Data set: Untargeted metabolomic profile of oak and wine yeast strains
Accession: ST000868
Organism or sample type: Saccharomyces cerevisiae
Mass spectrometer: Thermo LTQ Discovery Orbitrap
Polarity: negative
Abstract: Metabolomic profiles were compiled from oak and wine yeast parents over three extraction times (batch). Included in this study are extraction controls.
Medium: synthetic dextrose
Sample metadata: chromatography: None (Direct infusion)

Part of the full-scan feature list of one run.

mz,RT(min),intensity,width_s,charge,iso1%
233.883,0.17,4.3e4,7,-,-
570.988,0.17,2.9e4,3,-,-
655.510,0.18,3.4e5,2,-,-
504.729,0.18,1.1e5,6,-,-
163.881,0.18,9.6e4,3,-,-
506.726,0.18,4.8e4,5,-,-
259.023,0.18,3.8e4,14,-,-
163.927,0.18,1.0e5,4,-,-
163.908,0.18,9.6e4,4,-,-
72.841,0.18,7.6e4,9,-,-
254.865,0.18,4.1e4,8,-,-
72.882,0.18,2.7e4,3,-,-
149.046,0.18,2.7e4,10,-,-
655.356,0.19,4.9e5,3,-,-
655.057,0.19,2.4e5,11,-,-
326.574,0.19,1.7e5,2,-,-
654.942,0.19,1.2e5,4,-,-
72.816,0.19,6.6e4,13,-,-
163.773,0.19,5.9e4,4,-,-
215.033,0.19,5.6e4,8,-,-
163.758,0.19,4.9e4,3,-,-
116.072,0.19,4.6e4,8,-,-
72.781,0.19,3.6e4,5,-,-
655.811,0.20,1.4e5,4,-,-
163.840,0.20,9.0e4,7,-,-
216.919,0.20,6.1e4,11,-,-
280.985,0.20,5.7e4,12,-,-
180.060,0.20,3.8e4,14,-,-
452.899,0.20,3.6e4,5,-,-
96.970,0.21,5.4e5,7,-,-
655.835,0.21,2.5e5,2,-,-
254.958,0.21,1.2e5,7,-,-
163.828,0.21,9.4e4,8,-,-
163.899,0.21,8.3e4,6,-,-
163.942,0.21,7.7e4,7,-,-
406.763,0.21,5.8e4,6,-,-
72.839,0.21,5.8e4,19,-,-
279.019,0.21,5.0e4,4,-,-
130.088,0.21,4.6e4,8,-,-
196.410,0.21,2.4e4,6,-,-
194.937,0.22,7.2e5,6,-,-
145.062,0.22,3.6e5,15,-,-
71.014,0.22,3.1e5,15,-,-
314.979,0.22,2.8e5,11,-,-
134.916,0.22,2.1e5,10,-,-
224.948,0.22,1.6e5,10,-,-
270.839,0.22,1.5e5,6,-,-
78.959,0.22,1.2e5,13,-,-
206.937,0.22,1.2e5,9,-,-
655.956,0.22,1.1e5,4,-,-
87.009,0.22,9.0e4,16,-,-
131.083,0.22,8.0e4,19,-,-
654.909,0.22,7.9e4,3,-,-
163.903,0.22,7.0e4,7,-,-
98.965,0.22,6.9e4,2,-,-
163.937,0.22,6.8e4,8,-,-
132.031,0.22,6.4e4,6,-,-
272.056,0.22,5.6e4,4,-,-
434.928,0.22,4.7e4,6,-,-
656.091,0.22,4.5e4,2,-,-
163.960,0.22,4.4e4,5,-,-
127.052,0.22,4.1e4,5,-,-
280.995,0.22,3.9e4,4,-,-
277.023,0.22,8.2e5,5,-,-
179.056,0.22,6.4e5,15,-,-
277.033,0.22,5.2e5,6,-,-
232.893,0.22,3.8e5,8,-,-
655.302,0.22,3.7e5,7,3,102
146.046,0.22,3.7e5,8,-,-
655.606,0.22,2.8e5,11,-,-
495.042,0.22,2.5e5,10,1,15
450.902,0.22,1.9e5,8,-,-
163.847,0.22,1.0e5,5,-,-
174.089,0.22,9.9e4,7,-,-
337.054,0.22,4.2e4,5,-,-
281.969,0.22,3.9e4,8,-,-
319.924,0.22,3.9e4,7,-,-
390.790,0.22,3.7e4,4,-,-
655.329,0.23,3.2e5,7,-,-
655.209,0.23,2.7e5,5,-,-
156.991,0.23,1.1e5,11,-,-
194.947,0.23,9.9e4,10,-,-
306.077,0.23,5.7e4,13,-,-
444.719,0.23,2.7e4,3,-,-
163.930,0.24,9.4e4,4,-,-
163.892,0.24,7.8e4,3,-,-
656.003,0.24,7.1e4,4,-,-
72.860,0.24,5.9e4,6,-,-
72.858,0.24,4.7e4,6,-,-
72.868,0.24,4.4e4,4,-,-
655.444,0.25,3.5e5,4,-,-
655.552,0.25,2.7e5,6,-,-
143.035,0.25,1.3e5,17,-,-
163.915,0.25,5.4e4,5,-,-
72.851,0.25,5.1e4,5,-,-
326.560,0.26,1.5e5,5,-,-
163.868,0.26,1.2e5,2,-,-
325.125,0.26,1.2e5,5,-,-
217.012,0.26,9.3e4,9,-,-
163.851,0.26,9.1e4,3,-,-
